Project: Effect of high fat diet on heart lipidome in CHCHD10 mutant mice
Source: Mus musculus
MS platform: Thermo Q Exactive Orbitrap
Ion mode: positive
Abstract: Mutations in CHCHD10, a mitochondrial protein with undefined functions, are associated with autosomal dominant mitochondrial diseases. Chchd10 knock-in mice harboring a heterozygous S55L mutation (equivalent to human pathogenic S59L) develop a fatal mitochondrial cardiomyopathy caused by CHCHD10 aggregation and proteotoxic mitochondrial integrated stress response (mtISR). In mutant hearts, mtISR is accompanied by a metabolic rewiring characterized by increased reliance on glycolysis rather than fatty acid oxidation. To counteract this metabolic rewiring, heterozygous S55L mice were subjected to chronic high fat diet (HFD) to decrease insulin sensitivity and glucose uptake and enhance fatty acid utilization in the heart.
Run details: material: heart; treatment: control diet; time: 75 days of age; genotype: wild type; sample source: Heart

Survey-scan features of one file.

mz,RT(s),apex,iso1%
746.5116,907,2.5e5,-
848.4568,908,5.7e5,-
834.5253,908,4.4e5,79
727.5131,908,4.4e5,42
814.4964,908,4.3e5,51
747.5156,908,2.3e5,-
790.5715,909,3.0e6,52
850.5921,909,1.2e6,62
823.6019,909,2.2e5,-
812.5529,912,2.5e5,60
760.4856,913,1.2e6,44
826.5954,913,4.7e5,-
638.4979,913,4.3e5,-
774.5627,913,2.2e5,43
447.3458,914,3.4e5,29
822.5969,914,3.1e5,-
416.3724,914,2.2e5,-
810.6008,915,6.5e5,48
824.5755,915,2.5e5,41
1087.6821,916,2.7e5,53
891.5321,916,2.3e5,-
536.1648,916,2.1e5,-
862.5072,917,2.3e5,-
805.0497,917,2.2e5,-
836.5552,919,8.4e5,51
738.5412,919,6.1e5,49
786.5278,919,4.0e5,54
874.5385,920,1.7e6,47
868.5269,920,1.7e6,40
889.5266,920,1.7e6,48
718.5369,920,7.6e5,32
840.6197,920,7.3e5,58
872.5357,920,7.0e5,-
844.5815,920,5.9e5,66
863.5571,920,2.1e5,-
569.5402,921,1.0e6,-
846.5958,921,8.3e5,-
851.5508,921,5.7e5,-
905.5030,921,4.0e5,65
959.5146,921,2.6e5,57
936.5096,921,2.5e5,-
942.5279,921,2.4e5,70
861.5476,922,5.3e5,87
875.6333,922,4.7e5,49
937.6746,922,2.7e5,78
827.6012,922,2.3e5,-
867.5209,922,2.1e5,-
760.5590,923,4.1e5,27
762.5057,924,2.5e6,54
784.4898,924,5.8e5,-
883.5327,926,6.7e5,-
838.5340,927,8.3e5,53
704.5218,928,4.5e5,-
715.5741,928,3.7e5,-
747.5159,929,4.1e6,43
791.4793,929,1.7e6,41
785.4679,929,1.2e6,48
792.5743,929,7.7e5,52
724.6296,929,3.6e5,49
876.4555,929,3.1e5,48
570.3660,929,2.4e5,-
859.4655,929,2.2e5,52
576.4662,930,1.6e6,39
807.4526,930,2.6e5,51
590.4821,930,2.3e5,34
757.5272,930,2.2e5,26
904.5858,932,1.5e6,60
575.4445,932,5.4e5,-
553.3889,933,2.6e6,32
720.4954,933,1.5e6,46
632.5273,933,1.1e6,41
1167.7029,933,1.1e6,74
741.5506,933,1.1e6,42
627.5337,933,1.0e6,50
618.5114,933,9.2e5,34
569.3627,933,8.3e5,-
909.5447,933,7.8e5,56
1197.7453,933,7.0e5,33
887.5613,933,5.7e5,56
589.4602,933,4.1e5,33
1046.6585,933,3.9e5,82
742.4768,933,3.8e5,46
1189.6848,933,3.4e5,71
601.5181,934,1.9e6,43
613.5183,934,9.0e5,53
873.5446,934,5.2e5,-
931.5271,934,2.7e5,30
890.5733,935,1.1e6,50
895.5292,935,8.0e5,55
750.5049,935,6.8e5,51
592.4599,935,5.1e5,46
585.3580,935,3.6e5,-
817.4958,935,2.7e5,-
773.5317,936,4.6e5,55
604.4965,936,3.2e5,41
822.5986,937,1.2e6,53
795.5144,937,1.2e6,50
564.4284,937,1.1e6,31
569.3841,937,5.6e5,37
728.6032,937,3.8e5,49
1184.7608,937,2.6e5,-
788.5574,939,3.9e6,51
836.5161,939,1.2e6,56
838.5690,939,3.1e5,63
816.5881,941,4.1e6,50
1181.7501,941,3.1e6,72
714.5061,941,8.3e5,52
810.5339,941,4.6e5,-
786.5026,942,4.4e6,46
799.5173,942,1.4e6,62
802.4771,942,1.2e6,45
809.4891,942,3.6e5,-
623.5021,942,3.3e5,-
852.4937,942,2.9e5,55
736.4867,942,2.4e5,38
815.4867,943,3.5e5,45
880.5804,944,1.5e6,49
740.5577,944,9.6e5,-
754.5494,946,1.6e6,-
746.5110,946,1.5e6,-
794.5118,946,8.7e5,-
793.5071,946,8.5e5,-
826.5943,946,7.3e5,-
797.5267,946,3.7e5,-
750.5615,946,3.2e5,49
798.5357,946,3.1e5,-
768.4930,946,2.9e5,-
775.5438,947,3.6e5,-
876.6226,947,2.7e5,-
939.5415,948,1.4e6,-
798.5030,948,6.7e5,-
339.2886,948,6.1e5,26
890.6330,948,5.0e5,-
922.5506,948,4.8e5,59
893.5710,948,3.6e5,-
834.5046,948,3.1e5,-
870.5374,949,4.2e6,51
776.5570,949,3.6e6,-
776.5223,949,3.0e6,-
766.5716,949,1.2e6,-
812.5148,949,7.1e5,-
926.5701,949,3.5e5,-
913.5244,950,3.3e6,40
832.6651,950,1.6e6,-
832.4994,950,1.5e6,-
886.5060,950,7.9e5,-
896.5329,951,1.6e6,-
836.5963,951,1.5e6,-
892.5684,951,1.3e6,-
841.5558,951,9.4e5,-
836.5393,951,7.4e5,45
829.0537,953,2.7e6,-
818.5617,954,2.0e6,-
825.5375,956,1.9e6,125
743.5653,961,4.0e6,-
790.5727,964,2.6e6,-
818.0562,964,1.8e6,-
601.5205,965,1.2e6,-
569.5400,966,1.7e6,-
780.5523,966,1.3e6,-
764.5562,969,2.0e6,-
746.5145,969,1.2e6,-
765.5222,970,2.1e6,-
842.0620,971,1.2e6,99
933.5436,972,3.0e6,48
846.5302,972,2.0e6,-
757.5531,972,1.5e6,-
762.5000,972,9.3e5,-
1004.5608,973,5.2e5,-
778.5741,975,3.9e6,-
841.5568,975,2.0e6,62
922.5781,975,1.2e6,77
939.5403,975,8.2e5,-
864.6189,975,7.9e5,-
961.6704,975,7.0e5,65
781.5551,975,6.4e5,-
794.5080,976,3.4e6,53
913.5252,976,2.1e6,55
778.5376,976,6.6e5,-
532.4102,976,6.3e5,-
714.5072,976,6.0e5,-
792.5890,977,3.0e6,39
884.6102,977,1.9e6,45
391.2836,977,8.3e5,-
847.5292,977,7.9e5,-
850.6030,977,2.9e5,-
779.5739,978,2.2e6,-
896.5339,978,8.8e5,-
815.5371,978,8.6e5,82
777.0552,978,8.3e5,83
1180.8349,978,4.3e5,-
782.5331,978,2.8e5,-
744.4921,979,1.2e6,62
865.6245,979,6.4e5,-
522.5969,980,1.6e6,38
1128.8379,980,8.3e5,-
726.0580,981,7.3e5,-
774.0454,981,5.6e5,-
804.5891,983,1.2e6,42
880.5798,983,1.1e6,-
